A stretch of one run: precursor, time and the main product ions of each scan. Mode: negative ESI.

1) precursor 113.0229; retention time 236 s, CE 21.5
[68.9942 100]

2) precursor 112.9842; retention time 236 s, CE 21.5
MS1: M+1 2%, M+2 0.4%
[112.9842 10] | [68.9942 100]

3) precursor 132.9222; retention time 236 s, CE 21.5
[132.9221 20] | [116.9193 5] | [115.9193 100] | [100.9321 7]

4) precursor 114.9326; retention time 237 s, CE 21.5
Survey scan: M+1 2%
[114.9327 100] | [99.9243 64] | [97.9298 9] | [68.9941 7]

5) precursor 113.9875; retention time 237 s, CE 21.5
[113.9874 26] | [112.1291 7] | [111.0367 8] | [97.9296 79] | [69.9975 100] | [68.9941 98]

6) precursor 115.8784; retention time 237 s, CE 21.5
[115.8775 8] | [99.9243 100]

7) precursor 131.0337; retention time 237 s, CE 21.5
[131.0332 13] | [113.9247 100] | [99.9242 95] | [87.0434 27]

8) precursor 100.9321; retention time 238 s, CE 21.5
[100.9651 1] | [100.9321 100] | [100.9245 68] | [100.9029 2] | [100.8953 1] | [99.9243 46]

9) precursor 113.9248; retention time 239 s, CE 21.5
[113.9248 100] | [97.9296 11] | [72.9596 1] | [69.9976 14] | [68.9942 15]

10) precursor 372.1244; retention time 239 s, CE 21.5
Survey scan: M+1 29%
[327.1271 100] | [253.0756 11] | [213.9174 13] | [212.9099 41] | [200.8578 40] | [173.0598 9] | [144.9224 41] | [115.9196 34] | [100.9322 16] | [99.9245 61]

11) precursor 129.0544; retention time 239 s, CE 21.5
[102.9788 25] | [99.9244 67] | [97.9302 33] | [85.0280 33] | [71.0794 56] | [71.0756 100] | [71.0686 37]

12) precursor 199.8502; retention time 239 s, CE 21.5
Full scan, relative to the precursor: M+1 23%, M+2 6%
[199.8502 100] | [99.9239 3] | [71.0725 1] | [71.0684 1]

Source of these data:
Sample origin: Solanum lycopersicum
Mass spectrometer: Thermo Q Exactive Plus Orbitrap
Run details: treatment: control (no waterlogging); extract: isopropanol/chloroform/methanol lipid extraction; material: roots; strain: Moneymaker; method: C30 reversed phase, negative mode; chromatography: Reversed phase; Thermo Accucore C30 (150 x 2.1mm,2.6um)
Study: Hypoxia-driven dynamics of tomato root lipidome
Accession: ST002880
